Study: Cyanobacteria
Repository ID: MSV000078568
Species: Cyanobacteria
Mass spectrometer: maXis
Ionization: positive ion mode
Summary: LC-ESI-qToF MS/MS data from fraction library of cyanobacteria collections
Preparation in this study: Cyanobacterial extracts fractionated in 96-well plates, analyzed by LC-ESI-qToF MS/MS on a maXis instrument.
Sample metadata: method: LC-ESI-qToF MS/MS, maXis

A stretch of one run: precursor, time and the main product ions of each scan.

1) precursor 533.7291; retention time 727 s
158.962	18
209.039	19
226.951	100
226.981	15
232.109	18
254.279	24
258.882	14
265.962	34
282.309	27
492.543	19
530.528	45
531.336	22
531.369	34
531.529	37

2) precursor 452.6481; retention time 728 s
179.075	89
181.117	63
216.921	63
229.279	72
254.287	98
256.302	81
291.818	67
375.197	69
393.198	64
432.436	64
433.343	69
445.064	66
450.107	66
450.331	100

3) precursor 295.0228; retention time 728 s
142.120	7
147.122	6
158.963	34
160.133	28
160.962	5
161.143	6
196.100	9
226.952	100
227.962	12
273.213	6
279.141	6
293.175	6
293.206	5
293.246	16

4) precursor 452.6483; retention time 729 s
102.129	67
135.006	96
155.067	73
168.175	73
172.980	91
226.249	100
240.271	80
249.940	75
268.109	71
315.186	75
371.222	84
393.210	71
449.351	69
450.211	71

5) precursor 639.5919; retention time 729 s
129.986	53
155.067	66
158.964	81
211.098	59
226.945	73
256.242	56
265.959	76
401.866	54
497.291	89
520.579	60
573.512	55
624.631	59
637.390	100
637.513	55

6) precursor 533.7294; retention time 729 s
211.046	26
226.950	100
265.957	32
276.157	26
284.289	34
285.296	24
292.804	25
430.911	44
489.247	27
489.813	28
530.522	49
531.301	29
531.350	79
531.784	24

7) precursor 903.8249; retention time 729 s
90.989	12
158.970	10
226.951	100
294.935	19
362.932	38
430.914	20
522.588	11
583.448	12
634.874	28
702.866	35
770.845	23
771.844	19
838.855	15
839.847	11

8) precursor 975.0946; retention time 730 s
158.964	8
226.950	100
227.957	12
294.928	13
362.928	35
363.947	16
364.992	8
430.915	19
498.899	18
702.860	25
753.586	8
770.862	17
838.843	20
906.808	8

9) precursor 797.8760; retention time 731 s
156.998	18
158.969	21
226.950	100
249.923	17
337.163	21
362.927	32
373.129	20
388.861	17
465.525	17
498.890	23
596.835	24
613.796	17
727.449	22
728.464	38

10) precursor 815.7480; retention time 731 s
174.940	58
197.970	54
218.934	44
226.952	100
269.113	49
294.939	91
301.187	45
350.170	46
430.914	75
456.826	45
499.911	44
694.844	44
702.881	45
732.860	44

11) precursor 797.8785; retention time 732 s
120.983	27
158.968	26
173.047	26
226.954	100
249.144	26
320.861	34
362.928	32
388.852	45
416.328	26
438.514	37
498.906	47
542.360	29
727.464	49
795.518	38

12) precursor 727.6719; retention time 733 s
122.091	36
155.035	34
158.963	67
197.981	41
226.954	45
265.966	44
284.995	39
422.881	47
430.938	43
657.378	39
685.437	100
686.438	64
723.533	39
725.436	51

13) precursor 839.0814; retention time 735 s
158.965	14
226.951	100
265.962	15
294.936	11
362.923	19
430.913	28
566.889	52
568.900	12
634.875	20
702.864	40
703.854	10
770.844	12
771.660	11
772.490	11

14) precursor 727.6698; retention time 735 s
158.973	49
226.949	50
228.955	39
335.276	40
452.776	43
655.690	40
657.367	50
658.365	43
665.021	43
685.434	100
686.439	93
725.390	40
725.591	57
725.835	41

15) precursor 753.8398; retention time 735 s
122.098	43
158.963	78
226.952	97
265.964	92
289.909	40
316.868	46
494.571	53
495.367	42
522.385	45
683.434	100
709.372	43
710.381	47
711.371	44
751.495	58

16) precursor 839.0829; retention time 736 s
158.962	10
226.952	100
265.961	10
294.942	12
362.928	28
395.994	11
430.910	14
498.896	12
566.891	30
634.875	12
702.864	37
771.488	17
772.483	16
773.625	12

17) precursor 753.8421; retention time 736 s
147.092	37
147.111	33
158.961	46
226.953	100
326.906	32
382.977	33
461.044	31
498.948	31
585.436	36
710.374	35
749.711	42
751.476	44
751.502	42
751.684	39

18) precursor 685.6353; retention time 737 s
216.093	8
226.955	8
262.260	7
271.074	8
306.214	9
359.029	7
362.924	10
463.140	7
487.236	7
537.920	7
561.109	7
682.433	9
683.435	100
683.523	11

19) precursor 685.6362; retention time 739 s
158.963	12
226.952	20
261.191	8
269.119	7
343.021	6
359.032	7
429.088	11
484.955	6
617.419	7
634.881	6
666.450	6
682.419	9
683.433	100
683.536	10

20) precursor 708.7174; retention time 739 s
226.949	8
439.202	44
440.210	8
495.267	100
496.269	49
497.269	12
551.330	61
552.337	22
607.393	12
608.394	10
663.455	62
664.453	28
665.461	11
706.139	9

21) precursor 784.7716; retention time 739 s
107.071	6
122.096	100
123.098	12
124.086	6
226.949	12
239.965	4
362.927	6
430.915	7
495.280	4
608.881	5
663.454	5
664.441	9
781.631	5
782.528	5

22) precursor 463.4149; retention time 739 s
158.959	84
189.083	43
226.949	100
227.957	40
242.298	46
271.153	41
326.899	47
381.002	47
393.212	83
430.919	53
460.335	45
461.157	40
461.229	41
461.381	40

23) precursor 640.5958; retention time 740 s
153.157	30
177.112	32
226.949	51
236.991	32
265.962	100
283.262	36
290.126	31
296.159	34
311.304	32
381.923	30
401.924	30
516.328	33
571.340	30
638.561	31

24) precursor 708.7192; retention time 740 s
383.141	5
439.203	28
440.207	5
495.266	100
496.268	34
497.272	7
551.329	57
552.330	20
553.339	4
607.393	22
608.392	12
663.451	76
664.456	35
665.458	10

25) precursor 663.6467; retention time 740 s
158.962	11
226.949	26
362.927	13
383.142	17
430.914	13
439.203	59
440.204	16
495.262	100
496.266	25
497.270	16
498.897	12
552.331	11
607.390	26
608.383	22

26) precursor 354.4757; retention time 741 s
142.125	100
171.003	83
187.066	88
216.927	67
226.954	70
289.143	69
295.155	69
309.102	58
329.139	58
336.380	61

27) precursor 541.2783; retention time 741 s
122.097	93
129.989	96
149.060	78
202.992	78
221.096	72
271.080	78
439.215	84
458.945	74
473.186	73
505.100	72
521.588	100
537.604	72
539.305	82
539.589	82

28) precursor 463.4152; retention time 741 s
127.150	26
166.087	24
193.042	24
226.951	100
232.081	27
242.932	26
263.117	21
294.942	24
338.182	26
377.189	22
393.211	38
427.280	22
460.807	25
461.302	33

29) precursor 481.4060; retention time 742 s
158.957	49
188.106	46
217.075	43
217.110	41
226.944	43
242.250	41
256.256	40
290.148	38
294.208	39
315.073	38
441.306	100
442.290	55
478.542	59
479.768	39

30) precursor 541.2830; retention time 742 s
122.094	56
123.090	64
151.036	56
200.948	55
204.064	54
265.961	100
447.892	75
473.405	55
505.111	74
535.385	65
538.601	63
539.268	93
539.319	91
539.609	88

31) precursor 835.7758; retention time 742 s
158.963	8
173.078	100
174.083	14
176.144	6
226.951	44
265.963	5
362.925	8
430.913	10
566.890	16
567.900	5
634.876	8
702.863	10
769.766	5
771.483	5

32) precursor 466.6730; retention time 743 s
158.964	34
215.267	38
226.951	38
242.286	45
265.960	100
303.107	29
304.313	31
381.143	33
397.735	35
398.990	31
463.273	61
463.774	75
464.299	73
464.782	73

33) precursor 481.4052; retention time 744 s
150.977	32
226.959	40
255.077	29
331.173	34
343.141	34
343.219	27
413.207	29
435.207	27
441.299	100
446.301	30
448.760	34
474.288	29
478.801	37
479.251	27

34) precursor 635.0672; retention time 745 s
158.963	45
226.951	100
227.957	12
283.861	9
294.938	11
362.925	85
363.940	12
430.912	56
498.897	13
499.904	14
568.878	9
569.312	24
632.289	9
633.408	11

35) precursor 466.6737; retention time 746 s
124.123	21
149.026	24
158.964	21
226.954	82
232.960	21
242.287	35
250.954	25
259.908	24
265.964	59
393.221	22
463.277	100
463.779	34
464.299	36
464.514	31

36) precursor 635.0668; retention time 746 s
158.964	48
226.952	100
227.956	15
235.030	13
247.201	15
278.284	17
294.937	14
362.926	90
430.913	74
432.914	12
457.310	13
498.903	35
569.326	20
570.315	15

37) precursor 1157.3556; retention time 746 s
158.966	8
226.954	15
243.133	6
333.935	7
363.963	5
410.873	7
430.921	12
487.896	6
491.532	5
494.377	6
494.567	100
495.568	49
496.549	10
498.898	15

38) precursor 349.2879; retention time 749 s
148.009	33
203.107	46
218.173	40
311.077	41
347.157	100

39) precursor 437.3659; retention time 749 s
106.952	87
299.112	91
301.170	93
301.211	87
305.011	91
350.381	98
370.198	89
370.260	89
371.161	89
431.455	93
434.249	93
434.297	100
434.430	89
435.186	100

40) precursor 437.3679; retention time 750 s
131.010	68
132.989	55
162.998	50
184.887	58
328.272	51
367.112	66
372.161	51
392.826	95
406.211	63
409.744	50
434.257	58
434.291	100
435.199	51
435.273	53

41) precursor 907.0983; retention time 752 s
159.012	17
227.019	100
295.028	10
363.036	36
431.040	19
494.719	16
499.055	32
567.052	30
635.067	34
703.075	20
771.086	31
772.093	8
839.084	11
903.832	13
